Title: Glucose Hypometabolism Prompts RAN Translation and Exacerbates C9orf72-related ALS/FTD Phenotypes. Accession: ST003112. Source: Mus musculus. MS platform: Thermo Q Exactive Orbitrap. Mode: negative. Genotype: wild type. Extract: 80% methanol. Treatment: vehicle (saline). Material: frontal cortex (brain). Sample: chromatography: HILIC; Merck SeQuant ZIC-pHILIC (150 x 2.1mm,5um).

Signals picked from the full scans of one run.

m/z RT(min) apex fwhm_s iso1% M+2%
320.075 11.54 1.7e6 8 10 -
112.051 11.54 1.5e6 16 - -
364.088 11.54 1.2e6 10 16 -
121.029 11.54 5.4e5 17 10 -
188.056 11.56 2.5e7 8 8 1
89.024 11.56 7.3e6 16 - -
78.959 11.56 2.0e6 5 - -
170.046 11.56 3.7e5 10 - -
144.066 11.56 3.7e5 11 - -
140.012 11.58 4.3e7 12 - -
281.030 11.58 4.0e6 8 5 1
261.072 11.58 1.5e6 10 12 -
145.050 11.58 4.9e5 13 - -
222.015 11.60 5.5e5 13 6 -
300.048 11.62 7.2e5 18 10 -
161.045 11.66 9.2e6 8 7 1
382.100 11.66 8.2e5 8 13 -
204.051 11.66 7.6e5 9 - -
370.030 11.68 4.9e5 10 9 -
229.011 11.70 8.5e6 10 6 2
89.024 11.70 7.2e6 5 - -
171.006 11.70 2.4e6 10 4 -
130.051 11.72 2.2e6 4 - -
350.072 11.72 7.7e5 7 15 -
346.054 11.74 6.4e5 10 14 -
89.024 11.78 6.4e6 7 - -
155.001 11.78 1.8e6 13 - -
112.051 11.78 1.3e6 14 - -
404.059 11.78 8.3e5 8 13 -
88.040 11.80 1.3e6 7 - -
558.063 11.80 1.2e6 14 17 -
174.032 11.82 7.0e6 11 - -
174.047 11.84 2.3e7 7 - -
130.051 11.84 1.5e7 7 6 -
174.049 11.84 7.8e6 12 - -
174.051 11.84 3.0e6 12 - -
256.044 11.84 5.0e5 18 - -
349.089 11.86 4.4e6 14 16 -
174.040 11.88 8.5e8 14 7 1
114.019 11.88 6.7e6 14 4 -
89.024 11.88 6.1e6 7 - -
175.038 11.88 3.6e6 12 - -
115.003 11.88 2.0e6 14 - -
112.040 11.88 1.7e6 10 6 -
88.040 11.88 1.4e6 7 3 -
112.985 11.88 5.3e5 31 - -
71.013 11.88 3.8e5 8 - -
130.051 11.90 1.6e7 8 5 1
156.030 11.90 4.8e6 14 8 -
173.727 11.90 4.7e5 14 - -
371.071 11.92 1.8e6 13 - -
323.028 11.92 1.5e6 14 10 -
130.087 11.96 7.6e5 20 12 -
174.057 11.96 4.1e5 8 - -
116.072 11.98 4.5e5 356 - -
154.014 11.98 4.0e5 24 11 -
426.021 12.00 5.1e6 16 10 2
174.102 12.00 1.6e6 7 - -
129.019 12.00 9.2e5 18 - -
128.035 12.02 8.4e6 230 - -
155.001 12.02 1.9e6 26 - -
112.051 12.02 1.3e6 5 - -
131.035 12.02 4.6e5 23 - -
333.059 12.04 1.1e6 11 11 3
445.052 12.06 2.1e6 12 13 3
302.533 12.10 4.3e5 13 22 -
89.024 12.12 6.3e6 16 - -
112.051 12.12 1.2e6 14 5 -
117.019 12.14 1.0e6 74 - -
174.100 12.14 4.9e5 6 - -
606.073 12.16 5.0e6 12 19 4
347.039 12.16 4.2e6 10 11 2
191.019 12.16 2.5e6 21 - -
209.030 12.16 9.4e5 17 6 -
78.959 12.22 2.2e6 4 - -
272.017 12.22 1.7e6 10 8 2
445.016 12.22 9.8e5 10 11 -
307.007 12.22 5.7e5 10 7 -
288.996 12.24 9.2e5 11 6 -
96.969 12.28 6.7e7 6 0 1
390.900 12.28 2.1e6 12 - -
178.972 12.28 7.3e5 32 - -
156.990 12.28 5.5e5 18 - -
314.905 12.28 5.1e5 24 - -
488.876 12.28 5.1e5 14 - -
132.946 12.28 4.9e5 16 - -
412.882 12.28 4.7e5 28 - -
194.946 12.30 7.0e7 12 0 2
176.936 12.30 2.3e7 12 0 1
292.923 12.30 1.9e7 12 1 2
229.011 12.30 3.5e6 16 5 2
78.959 12.30 3.3e6 11 - -
326.988 12.30 2.5e6 14 6 3
174.947 12.30 1.3e6 18 - -
216.928 12.30 6.2e5 18 - -
512.822 12.32 1.6e6 15 6 5
414.845 12.32 1.3e6 11 - -
322.044 12.32 5.6e5 14 11 -
610.799 12.32 4.4e5 20 9 10
96.969 12.34 6.5e7 9 - -
